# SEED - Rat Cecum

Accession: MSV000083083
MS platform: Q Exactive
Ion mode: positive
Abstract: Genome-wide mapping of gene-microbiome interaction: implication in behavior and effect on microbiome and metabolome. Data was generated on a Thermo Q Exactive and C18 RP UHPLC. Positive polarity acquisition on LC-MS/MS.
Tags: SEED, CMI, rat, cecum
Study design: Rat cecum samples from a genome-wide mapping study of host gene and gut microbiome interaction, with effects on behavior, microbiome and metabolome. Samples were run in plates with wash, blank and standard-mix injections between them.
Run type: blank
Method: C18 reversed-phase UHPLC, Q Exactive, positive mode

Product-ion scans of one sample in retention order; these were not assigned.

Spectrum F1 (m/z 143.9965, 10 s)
78.9971 (5) 84.9596 (100) 97.0074 (15) 102.0129 (5) 102.9479 (3) 102.9700 (15) 120.0233 (51) 120.9806 (4) 121.9659 (7) 122.0190 (51)

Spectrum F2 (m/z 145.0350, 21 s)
72.9373 (15) 84.9596 (16) 90.9475 (7) 97.0075 (10) 104.0086 (3) 113.9634 (22) 116.9660 (4) 121.9659 (8) 122.0190 (100) 130.9815 (14) 131.9741 (6)

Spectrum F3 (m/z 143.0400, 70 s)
60.9868 (3) 78.9971 (7) 84.9596 (55) 97.0074 (22) 102.0128 (9) 102.9700 (9) 120.0233 (100)

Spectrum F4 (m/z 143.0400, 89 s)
78.9970 (7) 84.9596 (58) 97.0074 (21) 102.0129 (8) 102.9700 (9) 120.0233 (100)

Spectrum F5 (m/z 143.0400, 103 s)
60.9580 (3) 78.9969 (5) 84.9596 (54) 97.0075 (25) 102.0127 (12) 102.9701 (9) 120.0234 (100) 120.9808 (3) 143.0395 (3)

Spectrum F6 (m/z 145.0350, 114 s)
84.9596 (12) 97.0074 (8) 104.0085 (2) 121.9658 (11) 122.0189 (100)

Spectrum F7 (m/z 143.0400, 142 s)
60.9580 (4) 60.9868 (3) 78.9968 (5) 84.9596 (31) 97.0074 (23) 102.0127 (11) 102.9700 (6) 120.0233 (100)

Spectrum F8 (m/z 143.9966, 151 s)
60.9580 (4) 60.9868 (4) 62.9293 (4) 78.9971 (7) 84.9597 (67) 97.0075 (28) 102.0130 (7) 102.9701 (10) 103.9553 (3) 120.0234 (100) 121.0270 (2) 121.9658 (18) 122.0190 (83)

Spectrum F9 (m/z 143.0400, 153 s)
60.9580 (4) 60.9868 (3) 78.9971 (7) 84.9596 (32) 97.0075 (22) 102.0130 (10) 102.9702 (5) 120.0234 (100)

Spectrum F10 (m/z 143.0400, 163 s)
60.9581 (4) 60.9868 (3) 78.9970 (6) 79.0180 (4) 84.9596 (28) 88.0230 (2) 97.0075 (22) 102.0129 (12) 102.9701 (5) 120.0233 (100)

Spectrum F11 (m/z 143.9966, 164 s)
60.9580 (5) 60.9868 (5) 62.9293 (5) 78.9970 (9) 79.0179 (2) 84.9596 (72) 97.0074 (27) 102.0127 (9) 102.9701 (12) 103.9550 (2) 120.0233 (96) 120.9806 (4) 121.9660 (23) 122.0190 (100)

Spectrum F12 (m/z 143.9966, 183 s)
60.9582 (5) 60.9869 (4) 62.9295 (4) 78.9973 (7) 79.0182 (4) 84.9596 (66) 97.0074 (32) 102.0126 (12) 102.9702 (10) 103.9559 (4) 120.0234 (92) 121.9659 (24) 122.0190 (100)

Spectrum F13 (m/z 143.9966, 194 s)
60.9580 (5) 60.9868 (2) 62.9293 (4) 78.9971 (6) 79.0179 (6) 84.9596 (62) 97.0075 (34) 102.0128 (8) 102.9700 (8) 103.9554 (5) 120.0234 (90) 121.0270 (6) 121.9660 (26) 122.0190 (100)

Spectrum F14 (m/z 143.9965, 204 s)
60.9580 (6) 60.9868 (5) 62.9293 (7) 70.0128 (4) 78.9969 (10) 79.0179 (11) 84.9596 (58) 97.0073 (28) 102.0128 (11) 102.9699 (8) 103.9554 (5) 120.0233 (90) 121.9659 (34) 122.0189 (100)

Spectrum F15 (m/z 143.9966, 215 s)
60.9582 (6) 60.9870 (5) 62.9295 (5) 78.9970 (10) 79.0179 (8) 84.9596 (48) 88.0233 (5) 97.0074 (27) 102.0127 (8) 102.9700 (9) 103.9557 (5) 120.0233 (80) 121.9659 (30) 122.0190 (100)

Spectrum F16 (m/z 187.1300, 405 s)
72.8926 (11) 83.0854 (15) 88.0214 (100) 122.9644 (27)

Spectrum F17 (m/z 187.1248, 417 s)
72.9558 (4) 83.0855 (6) 88.0213 (40) 122.9645 (8) 187.1226 (100)

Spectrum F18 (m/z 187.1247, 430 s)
74.0867 (4) 83.0856 (6) 88.0214 (37) 107.9756 (4) 122.9643 (9) 127.0275 (4) 170.0947 (5) 187.1223 (100)

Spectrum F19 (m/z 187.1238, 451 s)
52.9742 (3) 83.0855 (5) 88.0214 (27) 110.0275 (3) 122.9642 (18) 148.8536 (3) 169.0797 (3) 187.1229 (100)

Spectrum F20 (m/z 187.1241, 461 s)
88.0214 (27) 122.9642 (20) 174.8543 (3) 187.1223 (100)

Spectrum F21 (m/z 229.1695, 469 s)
123.0523 (6) 229.1693 (100)

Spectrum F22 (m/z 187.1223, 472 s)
61.0514 (2) 83.0854 (3) 88.0213 (22) 122.9641 (15) 172.8784 (3) 187.1225 (100)

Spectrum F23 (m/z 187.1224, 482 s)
53.9606 (2) 69.9209 (2) 88.0213 (17) 122.9644 (17) 187.1224 (100)

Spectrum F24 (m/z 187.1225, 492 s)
74.0965 (2) 83.0853 (2) 88.0214 (17) 122.9642 (12) 187.1223 (100)

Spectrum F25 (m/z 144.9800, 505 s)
62.9293 (20) 103.9553 (14) 121.9659 (100) 144.9818 (5)

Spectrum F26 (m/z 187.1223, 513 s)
60.9544 (1) 83.0853 (2) 83.1041 (1) 88.0215 (14) 109.9550 (1) 122.9641 (9) 179.8774 (1) 187.1224 (100)

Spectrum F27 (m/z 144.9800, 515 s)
62.9294 (19) 103.9554 (13) 121.9660 (100) 144.9822 (5)

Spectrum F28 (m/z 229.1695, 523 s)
210.9019 (2) 229.1695 (100)

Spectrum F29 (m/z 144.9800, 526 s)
62.9293 (20) 103.9553 (13) 121.9659 (100) 144.9818 (4)

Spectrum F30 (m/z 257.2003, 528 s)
80.9478 (6) 87.9769 (16) 119.0185 (7) 257.2011 (100)

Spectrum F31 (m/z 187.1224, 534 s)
54.9698 (1) 83.0852 (2) 85.9508 (1) 88.0215 (9) 122.9643 (9) 125.8743 (1) 145.9800 (2) 154.9542 (1) 187.1223 (100)

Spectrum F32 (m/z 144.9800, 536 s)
62.9293 (21) 103.9554 (14) 121.9659 (100) 144.9816 (5)

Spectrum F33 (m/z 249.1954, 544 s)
52.0756 (6) 249.1953 (100)

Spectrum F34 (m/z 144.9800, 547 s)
62.9293 (19) 103.9554 (14) 120.9648 (2) 121.9660 (100) 144.9818 (4)

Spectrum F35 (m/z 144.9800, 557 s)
62.9294 (19) 103.9553 (13) 121.9659 (100) 144.9818 (4)

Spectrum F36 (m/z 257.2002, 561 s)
87.9767 (7) 257.2002 (100)

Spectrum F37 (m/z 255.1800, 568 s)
63.4706 (85) 67.2703 (83) 89.6891 (89) 149.0161 (84) 153.3891 (89) 197.4212 (100)

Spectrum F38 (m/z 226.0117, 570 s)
57.0319 (57) 69.0702 (77) 81.8789 (65) 83.9534 (59) 85.0761 (67) 86.9237 (72) 91.0537 (100) 148.0166 (82) 174.1567 (63)

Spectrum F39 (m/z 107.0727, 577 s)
65.0390 (3) 78.9172 (4) 79.0542 (8) 90.0130 (4) 105.0702 (5) 107.0728 (100)

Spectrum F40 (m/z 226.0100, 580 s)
134.0960 (100)

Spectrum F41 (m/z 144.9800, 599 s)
62.9293 (18) 103.9552 (14) 121.9659 (100) 144.9821 (5)

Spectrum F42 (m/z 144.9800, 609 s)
62.9293 (20) 103.9553 (11) 121.9659 (100) 144.9818 (6)

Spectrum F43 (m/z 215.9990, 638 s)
54.9412 (20) 87.9767 (100) 173.9886 (34)

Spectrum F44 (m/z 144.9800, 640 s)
62.9293 (17) 103.9552 (11) 121.9659 (100) 144.9821 (5)

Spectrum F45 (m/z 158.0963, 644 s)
90.9765 (16) 102.0912 (5) 108.8978 (2) 117.9588 (5) 158.0962 (100)

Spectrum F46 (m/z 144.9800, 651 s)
62.9293 (20) 103.9553 (14) 121.9659 (100) 144.9818 (4)

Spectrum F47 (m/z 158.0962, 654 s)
90.9766 (27) 102.0910 (7) 117.9592 (5) 158.0962 (100)

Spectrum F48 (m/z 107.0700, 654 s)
65.0388 (14) 107.0728 (100)

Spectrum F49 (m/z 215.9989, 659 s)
69.0449 (14) 87.9769 (100) 140.8136 (14) 173.9879 (60)

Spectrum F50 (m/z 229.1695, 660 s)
78.9693 (3) 111.8685 (3) 118.0758 (3) 135.1716 (3) 157.0974 (4) 229.1693 (100)

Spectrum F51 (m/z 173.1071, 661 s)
118.9665 (1) 173.1066 (100)

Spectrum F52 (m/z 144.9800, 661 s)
62.9293 (15) 103.9553 (11) 121.9659 (100) 144.9817 (4)

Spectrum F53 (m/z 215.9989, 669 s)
87.9770 (100) 173.9886 (29)

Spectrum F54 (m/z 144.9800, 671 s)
62.9293 (21) 103.9553 (10) 121.9659 (100) 144.9822 (4)

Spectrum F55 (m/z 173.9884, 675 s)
76.0016 (76) 117.0570 (77) 132.0804 (100) 145.1211 (84)

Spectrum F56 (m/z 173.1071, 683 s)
149.1967 (1) 173.1067 (100)

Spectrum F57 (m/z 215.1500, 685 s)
87.9771 (39) 173.9884 (22) 215.1534 (100)

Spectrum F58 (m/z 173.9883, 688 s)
66.9904 (42) 132.0804 (100) 132.9190 (53)

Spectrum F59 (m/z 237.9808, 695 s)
87.9769 (100) 152.9654 (14) 196.8956 (7)

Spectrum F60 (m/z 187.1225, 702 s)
88.0213 (9) 187.1222 (100)

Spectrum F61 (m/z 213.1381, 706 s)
50.9765 (3) 79.8984 (2) 91.0541 (5) 129.0473 (11) 131.9295 (4) 145.0426 (14) 149.9403 (18) 195.1303 (3) 213.1396 (100)
